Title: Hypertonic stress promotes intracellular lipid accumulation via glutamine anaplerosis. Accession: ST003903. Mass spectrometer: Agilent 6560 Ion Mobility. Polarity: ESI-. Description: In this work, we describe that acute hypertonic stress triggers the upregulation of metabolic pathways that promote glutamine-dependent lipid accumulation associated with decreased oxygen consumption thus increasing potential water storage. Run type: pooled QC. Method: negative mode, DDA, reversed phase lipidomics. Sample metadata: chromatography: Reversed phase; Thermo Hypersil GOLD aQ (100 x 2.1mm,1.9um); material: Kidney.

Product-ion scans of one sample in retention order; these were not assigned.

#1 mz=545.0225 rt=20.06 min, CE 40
{[314.9865,100]  [246.9736,64]  [243.9751,63]  [147.0063,56]  [166.9913,54]  [141.0165,44]  [142.9904,43]  [273.0123,43]  [110.9864,42]  [197.1882,41]}

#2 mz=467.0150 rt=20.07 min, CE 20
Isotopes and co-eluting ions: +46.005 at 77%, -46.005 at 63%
{[302.9872,100]  [278.9863,56]  [236.9980,51]  [230.0183,46]  [322.9919,45]  [255.0113,43]  [316.9857,40]  [144.9892,38]  [294.9800,37]  [362.9966,33]}

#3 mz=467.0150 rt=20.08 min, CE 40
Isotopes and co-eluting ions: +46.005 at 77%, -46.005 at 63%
{[290.9771,100]  [132.9861,75]  [269.0061,75]  [289.0094,75]  [302.9866,70]  [379.3507,63]  [244.9861,56]  [125.0021,45]  [210.9870,42]  [264.9942,34]}

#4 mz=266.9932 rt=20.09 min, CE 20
{[187.9897,100]  [102.9962,100]  [124.8409,47]  [186.9991,39]  [170.9866,25]  [140.9967,19]  [146.9366,11]  [153.1454,10]  [129.0639,10]  [120.8696,9]}

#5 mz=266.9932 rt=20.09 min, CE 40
{[178.9892,100]  [109.9929,80]  [198.9982,53]  [107.0472,17]  [179.0183,12]  [151.1684,12]  [221.8591,10]  [171.9130,9]  [177.9133,9]  [259.8416,8]}

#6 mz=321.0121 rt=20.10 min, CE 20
{[232.9998,100]  [280.9836,98]  [240.9856,98]  [235.0158,93]  [234.9793,83]  [140.0717,72]  [118.9930,67]  [254.9850,61]  [170.9893,60]  [252.9920,39]}

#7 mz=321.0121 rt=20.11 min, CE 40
{[116.9943,100]  [175.0776,62]  [110.9981,57]  [135.0032,53]  [156.9907,35]  [317.2637,33]  [197.0213,29]  [273.0100,16]  [252.9855,15]  [152.1489,11]}

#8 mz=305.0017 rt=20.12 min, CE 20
{[181.0067,100]  [111.0029,62]  [181.1235,60]  [197.0210,55]  [132.9863,53]  [200.9832,51]  [173.0219,40]  [170.9871,38]  [245.0011,31]  [193.1405,31]}

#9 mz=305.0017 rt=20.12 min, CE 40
{[140.9938,100]  [205.0095,96]  [108.9905,64]  [104.9961,50]  [164.9968,34]  [178.9906,27]  [248.9130,23]  [125.8820,18]  [182.0282,12]  [284.1530,8]}

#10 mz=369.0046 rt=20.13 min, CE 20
{[240.9982,100]  [216.9893,84]  [143.0695,80]  [264.9894,75]  [268.9846,74]  [328.9830,73]  [206.9817,65]  [209.1873,56]  [350.9936,54]  [351.2860,50]}

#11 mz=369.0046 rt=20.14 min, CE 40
{[212.9967,100]  [216.9872,86]  [164.9889,82]  [197.0009,78]  [178.9910,59]  [172.9989,59]  [184.9764,42]  [193.0094,39]  [214.9708,29]  [238.1976,9]}

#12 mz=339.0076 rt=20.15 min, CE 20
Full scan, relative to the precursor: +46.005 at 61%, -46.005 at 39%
{[167.0120,100]  [298.9870,97]  [209.9846,86]  [206.9896,77]  [187.0013,75]  [219.0051,50]  [258.9858,46]  [295.1044,37]  [194.9849,37]  [119.0476,36]}

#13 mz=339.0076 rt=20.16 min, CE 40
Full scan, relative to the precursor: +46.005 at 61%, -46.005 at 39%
{[119.0477,100]  [116.9971,61]  [207.0233,40]  [122.0152,39]  [110.9888,29]  [123.9937,29]  [191.0156,19]  [147.0071,16]  [193.9764,8]  [233.1698,6]}

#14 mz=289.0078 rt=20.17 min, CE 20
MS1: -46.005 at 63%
{[200.9948,100]  [221.0041,79]  [188.9794,43]  [147.9246,34]  [165.1790,10]  [266.9056,9]  [192.9947,8]  [198.9959,8]  [250.8805,7]  [220.1380,7]}

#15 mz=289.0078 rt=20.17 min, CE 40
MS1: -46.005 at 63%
{[190.9929,100]  [228.9882,94]  [128.9946,67]  [152.9960,54]  [177.8670,24]  [153.0135,19]  [113.0871,18]  [260.1955,17]  [240.9911,15]  [140.8439,12]}

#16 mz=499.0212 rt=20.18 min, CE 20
{[330.7440,100]  [375.0044,77]  [354.9864,74]  [372.0449,70]  [330.9774,67]  [264.9901,67]  [350.9828,60]  [295.0596,58]  [355.0327,58]  [266.9806,51]}

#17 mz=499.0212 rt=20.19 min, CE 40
{[120.9047,100]  [480.7068,90]  [279.2320,80]  [164.9959,70]  [324.9838,61]  [261.0143,60]  [314.9717,55]  [248.9916,54]  [115.0775,54]  [358.9706,51]}

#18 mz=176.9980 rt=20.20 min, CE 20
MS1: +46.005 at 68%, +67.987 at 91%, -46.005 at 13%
{[128.9939,100]  [165.0851,11]  [169.8134,10]  [119.8360,10]  [115.8993,9]  [127.0157,8]  [163.0278,7]  [140.9966,6]  [110.9312,6]  [115.0997,6]}

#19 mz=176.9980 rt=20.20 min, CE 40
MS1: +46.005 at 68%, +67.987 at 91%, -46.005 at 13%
{[101.0334,100]  [112.9206,37]  [124.8667,32]  [122.0421,32]  [128.0365,32]  [171.1480,27]  [174.9072,24]  [123.1392,21]  [161.0231,21]  [166.1635,21]}

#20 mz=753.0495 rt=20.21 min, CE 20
{[733.0307,100]  [445.0107,98]  [732.9925,96]  [466.3286,87]  [151.0747,82]  [713.1370,80]  [428.9844,75]  [589.0016,75]  [286.9917,72]  [327.2502,72]}

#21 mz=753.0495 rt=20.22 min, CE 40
{[116.9968,100]  [533.0473,60]  [460.9815,46]  [201.1104,46]  [534.9899,46]  [288.2919,43]  [280.9933,43]  [168.9918,40]  [396.9870,39]  [118.9898,39]}

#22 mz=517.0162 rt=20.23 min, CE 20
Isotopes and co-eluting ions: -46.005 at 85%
{[372.9915,100]  [358.9773,63]  [377.0372,61]  [393.0483,61]  [325.1920,60]  [200.9738,57]  [202.0095,56]  [177.0856,52]  [193.9964,52]  [383.0019,51]}

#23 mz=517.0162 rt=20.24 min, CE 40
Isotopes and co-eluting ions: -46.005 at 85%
{[228.9906,100]  [222.9953,58]  [116.9940,54]  [372.9718,50]  [139.0668,44]  [295.0006,42]  [204.9862,41]  [166.9870,41]  [328.9835,41]  [192.0023,39]}

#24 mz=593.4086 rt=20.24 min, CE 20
{[367.0049,100]  [489.0119,98]  [368.9979,91]  [547.4033,89]  [389.0012,87]  [399.0192,82]  [343.9992,79]  [108.9911,79]  [421.9985,71]  [139.0078,65]}

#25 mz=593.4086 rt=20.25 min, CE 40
{[226.9924,100]  [246.9984,96]  [258.9915,84]  [262.9855,82]  [409.0070,81]  [361.0052,78]  [104.9941,73]  [108.9926,69]  [301.9895,68]  [188.9976,63]}

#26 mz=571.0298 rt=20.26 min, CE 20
{[406.9939,100]  [393.3329,92]  [467.0338,89]  [367.0079,88]  [155.0745,88]  [571.0232,75]  [205.0112,71]  [383.0037,71]  [396.0498,71]  [431.0683,67]}

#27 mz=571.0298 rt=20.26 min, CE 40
{[136.9845,100]  [306.9913,95]  [204.9863,89]  [146.9842,85]  [333.9849,83]  [193.0241,77]  [271.0163,69]  [216.9883,67]  [287.0081,66]  [229.0087,63]}

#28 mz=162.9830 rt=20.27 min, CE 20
{[131.1035,100]  [120.1559,50]  [148.0556,50]  [126.8786,45]  [102.9868,43]  [121.9873,43]  [131.9168,35]  [106.0567,35]  [134.8810,30]  [104.0931,30]}

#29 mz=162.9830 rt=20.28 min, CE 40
{[118.1559,100]  [130.9005,94]  [148.8434,83]  [139.0384,68]  [150.1229,61]  [129.9595,61]  [104.9461,56]  [115.1109,56]  [142.1467,39]  [145.1510,39]}

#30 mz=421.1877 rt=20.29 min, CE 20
{[171.0035,100]  [148.9878,93]  [280.9991,87]  [169.0037,79]  [215.0131,74]  [247.0017,70]  [278.0017,56]  [229.0117,54]  [343.0197,50]  [332.9786,45]}

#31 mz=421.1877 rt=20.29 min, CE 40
{[169.0089,100]  [172.9994,88]  [256.9871,73]  [184.9980,65]  [282.0535,62]  [154.9883,51]  [236.9875,44]  [225.0103,44]  [170.9899,44]  [204.9882,43]}

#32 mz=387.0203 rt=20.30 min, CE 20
{[282.9823,100]  [222.9980,95]  [243.0024,90]  [246.9792,85]  [236.9948,82]  [216.9888,73]  [278.1887,66]  [278.9734,56]  [282.9972,53]  [339.0252,50]}

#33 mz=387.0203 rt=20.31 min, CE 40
{[111.0776,100]  [258.9969,74]  [190.9902,60]  [259.9926,32]  [254.0771,22]  [185.0177,16]  [364.0340,16]  [220.1173,14]  [181.0245,12]  [166.8813,12]}

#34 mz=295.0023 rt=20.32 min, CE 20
{[166.9922,100]  [244.9856,95]  [130.9959,77]  [135.0058,67]  [255.0008,54]  [178.9909,51]  [206.9854,42]  [239.9931,23]  [235.0476,20]  [197.8842,13]}

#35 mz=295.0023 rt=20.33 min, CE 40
{[118.9932,100]  [216.0677,73]  [144.9924,50]  [101.0035,39]  [123.0039,38]  [107.0484,36]  [176.0124,11]  [168.0240,8]  [158.0196,7]  [137.9256,6]}

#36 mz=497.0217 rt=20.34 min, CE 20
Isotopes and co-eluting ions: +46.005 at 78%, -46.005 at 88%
{[409.2393,100]  [392.0689,97]  [224.9927,94]  [190.9912,83]  [398.9869,73]  [370.9920,73]  [139.0349,71]  [332.9911,70]  [287.0343,70]  [476.9939,69]}

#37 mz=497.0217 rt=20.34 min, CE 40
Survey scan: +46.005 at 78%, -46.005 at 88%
{[264.9902,100]  [216.9932,83]  [128.9981,78]  [219.0053,67]  [366.9763,65]  [302.9634,63]  [191.0098,60]  [241.9901,60]  [171.0013,58]  [377.9767,53]}

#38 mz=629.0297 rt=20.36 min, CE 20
{[385.0073,100]  [440.9810,94]  [349.0087,79]  [612.9894,78]  [130.9951,75]  [505.0069,67]  [396.0122,65]  [287.9958,53]  [185.0268,53]  [173.0007,51]}

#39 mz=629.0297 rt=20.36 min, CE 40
{[385.0177,100]  [198.9801,99]  [424.9817,97]  [190.9959,78]  [297.0055,73]  [130.9964,73]  [307.9831,73]  [444.0023,69]  [436.9796,69]  [197.0219,67]}

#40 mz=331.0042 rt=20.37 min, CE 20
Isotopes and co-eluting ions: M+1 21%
{[290.9834,100]  [171.9933,93]  [244.9810,88]  [155.0116,78]  [222.9951,51]  [250.9905,45]  [138.9981,40]  [270.9780,25]  [255.0005,23]  [281.1078,23]}

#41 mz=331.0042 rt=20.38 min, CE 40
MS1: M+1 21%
{[222.9802,100]  [240.9805,86]  [159.0054,55]  [145.9899,30]  [288.7757,27]  [305.8496,24]  [262.0995,18]  [257.8671,17]  [154.9494,15]  [227.0783,15]}

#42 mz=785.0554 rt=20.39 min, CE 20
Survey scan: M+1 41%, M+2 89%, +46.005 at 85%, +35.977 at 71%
{[337.3108,100]  [157.0523,91]  [137.0570,91]  [403.0017,90]  [147.0252,90]  [441.0334,83]  [726.9812,82]  [220.9978,72]  [522.5704,72]  [725.0165,69]}

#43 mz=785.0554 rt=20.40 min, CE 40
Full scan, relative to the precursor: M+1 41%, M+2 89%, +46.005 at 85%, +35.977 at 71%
{[370.0269,100]  [109.0105,99]  [377.0160,97]  [259.1593,97]  [463.9861,87]  [111.0449,82]  [431.0127,80]  [540.9386,79]  [428.9954,65]  [684.9826,62]}

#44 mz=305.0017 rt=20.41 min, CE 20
{[245.0044,100]  [178.9901,90]  [244.9818,85]  [111.0421,46]  [154.9923,45]  [204.9901,38]  [116.0489,13]  [252.8558,8]  [131.0716,7]  [204.0150,7]}

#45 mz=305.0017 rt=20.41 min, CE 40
{[128.9914,100]  [194.9909,91]  [178.9872,62]  [251.7734,26]  [249.9727,21]  [291.7220,18]  [286.0374,16]  [296.3242,13]  [184.9279,12]  [160.8026,10]}

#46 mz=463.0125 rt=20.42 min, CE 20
{[402.9933,100]  [358.9962,83]  [294.9981,79]  [289.9975,78]  [318.9770,76]  [258.9978,70]  [119.0803,66]  [255.0046,66]  [128.9944,60]  [246.9988,57]}

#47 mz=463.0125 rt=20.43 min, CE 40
{[268.9880,100]  [290.9775,89]  [202.9932,70]  [178.0101,69]  [360.2566,60]  [291.0015,60]  [190.9904,53]  [331.2935,51]  [180.9890,48]  [176.0598,45]}

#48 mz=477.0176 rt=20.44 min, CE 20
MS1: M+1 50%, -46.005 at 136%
{[149.1925,100]  [280.9883,99]  [235.0217,65]  [226.9911,61]  [456.9815,61]  [332.9991,58]  [278.9831,51]  [112.9838,51]  [288.0347,43]  [309.0548,39]}

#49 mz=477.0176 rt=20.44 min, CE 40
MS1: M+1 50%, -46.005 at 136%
{[255.0229,100]  [196.9834,95]  [244.9975,91]  [416.9823,82]  [429.9229,78]  [282.9998,77]  [160.9997,70]  [111.0456,66]  [341.0469,58]  [240.9913,52]}

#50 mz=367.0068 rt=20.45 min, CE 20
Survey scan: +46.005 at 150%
{[306.9790,100]  [243.0075,79]  [262.9954,68]  [286.9914,68]  [151.9281,68]  [176.9966,60]  [111.0042,55]  [149.0433,52]  [197.0225,43]  [155.0387,39]}

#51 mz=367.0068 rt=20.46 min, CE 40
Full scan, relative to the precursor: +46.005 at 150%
{[166.9903,100]  [162.9962,65]  [164.9947,58]  [147.0081,52]  [167.0082,46]  [218.9849,42]  [158.9875,25]  [129.0812,15]  [226.9946,14]  [129.1477,12]}

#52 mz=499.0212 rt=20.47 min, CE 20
{[335.0068,100]  [266.9917,65]  [354.9936,61]  [332.9968,59]  [282.0153,56]  [255.2284,54]  [372.9767,54]  [305.6981,52]  [374.9826,43]  [411.0102,42]}

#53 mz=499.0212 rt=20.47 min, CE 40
{[240.9867,100]  [166.0116,66]  [334.9919,61]  [271.0040,61]  [330.9724,60]  [207.9881,51]  [314.9815,50]  [129.0519,48]  [352.9822,48]  [180.9878,45]}

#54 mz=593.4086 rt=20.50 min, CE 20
{[548.4012,100]  [547.4064,92]  [348.9915,87]  [293.0146,79]  [243.8985,62]  [334.9921,61]  [120.9885,54]  [321.1833,49]  [387.0056,49]  [321.0121,47]}

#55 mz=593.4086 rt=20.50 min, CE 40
{[176.9987,100]  [242.9856,95]  [424.9870,77]  [315.0065,69]  [300.9773,68]  [531.5073,61]  [466.9879,56]  [356.9714,55]  [306.9723,48]  [358.9913,47]}

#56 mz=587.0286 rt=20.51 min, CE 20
{[442.9933,100]  [507.0086,97]  [393.0016,90]  [377.0075,86]  [515.0953,71]  [486.9859,69]  [438.9972,68]  [112.9838,66]  [509.2705,65]  [170.9712,61]}

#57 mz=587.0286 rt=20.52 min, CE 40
{[276.9901,100]  [308.0526,85]  [402.9801,82]  [274.0246,80]  [268.9845,75]  [276.1650,67]  [285.0227,63]  [383.0071,58]  [442.9910,53]  [473.2835,52]}

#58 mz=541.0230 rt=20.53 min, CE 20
{[435.0095,100]  [350.9804,99]  [266.9806,96]  [417.0555,95]  [324.9837,88]  [382.3385,85]  [273.0163,71]  [294.9950,68]  [397.0495,68]  [356.9953,65]}

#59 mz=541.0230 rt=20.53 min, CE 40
{[314.9827,100]  [252.9847,94]  [476.9492,82]  [495.4054,80]  [270.9991,75]  [394.9941,65]  [336.9940,63]  [203.0222,60]  [332.9978,59]  [392.9863,59]}

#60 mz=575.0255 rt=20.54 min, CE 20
{[108.9887,100]  [282.9821,96]  [135.1436,95]  [435.0431,76]  [386.0211,76]  [322.9931,73]  [278.9857,72]  [228.9846,71]  [218.9756,70]  [411.0616,69]}
